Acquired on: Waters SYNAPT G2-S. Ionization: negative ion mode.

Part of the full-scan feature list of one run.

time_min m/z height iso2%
14.10 546.7600 1.9e2 -
14.10 438.7872 1.6e2 -
14.10 692.7940 1.6e2 -
14.18 493.8043 3.3e2 -
14.18 245.8795 3.0e2 -
14.18 563.7313 2.0e2 -
14.18 475.8072 1.7e2 -
14.24 582.7780 5.6e2 -
14.24 245.8609 3.8e2 -
14.24 235.9089 2.1e2 -
14.24 575.7911 1.9e2 -
14.24 512.8572 1.5e2 -
14.30 241.8835 4.2e2 -
14.30 410.7847 2.6e2 -
14.30 273.8894 2.3e2 -
14.30 463.7689 2.0e2 -
14.30 499.7859 1.7e2 -
14.38 197.9044 2.2e2 -
14.38 557.8199 1.3e2 -
14.43 381.8360 3.3e2 -
14.43 439.8950 2.3e2 -
14.43 643.7531 1.9e2 -
14.51 376.0860 4.7e2 -
14.51 272.8846 2.5e2 -
14.51 180.9134 2.2e2 -
14.51 392.8423 1.6e2 -
14.57 491.8117 2.1e2 -
